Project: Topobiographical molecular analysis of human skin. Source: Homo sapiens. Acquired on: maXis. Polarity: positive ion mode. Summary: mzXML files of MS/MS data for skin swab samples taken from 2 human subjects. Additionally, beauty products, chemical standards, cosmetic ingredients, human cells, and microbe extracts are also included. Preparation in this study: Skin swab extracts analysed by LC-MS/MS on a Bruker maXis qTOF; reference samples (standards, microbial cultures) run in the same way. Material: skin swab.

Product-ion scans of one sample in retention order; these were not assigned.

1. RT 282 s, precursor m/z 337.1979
m/e                   Relative intensity
335.2189              100
337.1980              73
335.1833              49
150.0655              19
249.1027              19
304.1651              19
110.0659              18
95.0481               17
171.1142              16
124.0808              16
151.1024              16
163.1140              16
245.0725              16
117.0587              15
165.1159              15
214.0459              15
319.2219              15
128.0812              14

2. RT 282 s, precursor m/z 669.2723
m/e                   Relative intensity
669.2721              100
169.1007              10
667.3192              10
337.1001              9
128.0564              9
609.2549              7
365.1374              7
666.3581              7
335.1446              7
528.2444              6
236.0869              6
258.1526              6
560.3366              6
477.1143              6
574.3536              6
591.9634              6
371.1697              5
500.5592              5

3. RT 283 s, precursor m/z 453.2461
m/e                   Relative intensity
453.2458              100
451.2611              11
451.2320              10
369.2404              8
418.2660              6
193.1164              5
415.2886              5
105.0700              5
213.0668              5
173.1199              5
210.1228              5
228.1152              5
335.0879              5
391.1053              5
107.0858              5
111.0463              5
135.1165              5
231.1369              5

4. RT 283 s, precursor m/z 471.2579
m/e                   Relative intensity
227.1267              100
453.2483              56
245.1388              34
261.1115              23
454.2476              23
283.1505              21
228.1260              19
435.2694              17
453.3273              13
145.0983              12
130.0711              12
137.1301              12
247.1698              12
163.1078              12
135.1234              11
209.1188              11
314.1309              10
146.0715              9

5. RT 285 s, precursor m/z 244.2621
m/e                   Relative intensity
244.2620              100
201.0628              11
210.0763              8
199.0618              7
205.1411              7
123.0775              7
186.0530              7
219.0753              7
229.1194              7
183.0497              7
115.0520              6
131.0526              6
161.0815              6
164.0295              6
204.1372              6
209.1528              6
233.1059              6
155.0689              6

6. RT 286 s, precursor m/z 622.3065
m/e                   Relative intensity
605.2828              100
155.0707              66
622.3054              51
606.2885              43
173.0780              29
213.1087              16
344.1226              15
473.1972              15
127.0744              14
174.0815              13
607.2819              12
485.2877              11
261.1387              10
151.1172              10
217.1090              10
227.1316              10
236.0811              10
619.3162              10

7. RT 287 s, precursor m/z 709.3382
m/e                   Relative intensity
649.3066              100
155.0688              29
650.3104              29
365.1397              13
217.1060              11
344.1267              9
651.3138              9
113.0562              5
366.1369              5
111.0434              5
173.0809              5
691.2538              5
706.4398              5
494.2810              4
187.1150              4
151.1074              4
399.8711              4
174.0788              4

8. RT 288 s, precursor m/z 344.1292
m/e                   Relative intensity
163.0744              100
344.1287              58
105.0323              37
164.0777              17
251.0812              15
163.0296              9
155.0714              9
106.0362              7
111.0442              6
235.2093              6
311.2225              5
291.0728              5
145.0132              5
231.1412              4
314.1063              4
93.0334               4
98.9780               4
158.0578              4

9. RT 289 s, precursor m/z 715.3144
m/e                   Relative intensity
715.3140              100
288.2838              8
713.3895              6
711.3488              6
712.3699              5
694.3303              5
293.2116              4
695.3419              4
499.0348              4
365.1434              4
511.0354              4
627.4153              4
137.0601              4
232.1313              4
629.1923              4
131.0820              3
219.1076              3
467.2258              3

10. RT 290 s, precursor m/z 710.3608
m/e                   Relative intensity
365.1331              100
710.3596              74
693.3312              52
155.0701              36
366.1422              26
694.3342              20
122.0796              15
695.3296              14
156.0804              14
173.0796              12
389.1890              12
481.3012              11
181.1011              11
708.4013              11
513.0329              10
707.3589              10
513.2941              10
349.2073              10

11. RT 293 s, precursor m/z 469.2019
m/e                   Relative intensity
469.2027              100
261.1090              25
467.2577              19
409.1776              11
283.1543              10
171.1141              10
295.1874              9
410.1924              9
209.1182              8
312.1923              8
191.0212              8
227.1180              8
133.1020              7
135.0842              7
245.1441              7
261.0355              7
336.1608              7
381.1589              7

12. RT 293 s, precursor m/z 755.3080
m/e                   Relative intensity
755.3060              100
195.1192              12
360.2418              12
179.0849              10
211.1397              9
752.4243              9
554.8298              9
315.1147              8
586.6785              8
113.0603              8
131.0883              8
411.2265              8
519.2025              8
133.1008              7
317.6715              7
410.2298              7
441.2412              7
447.2712              7
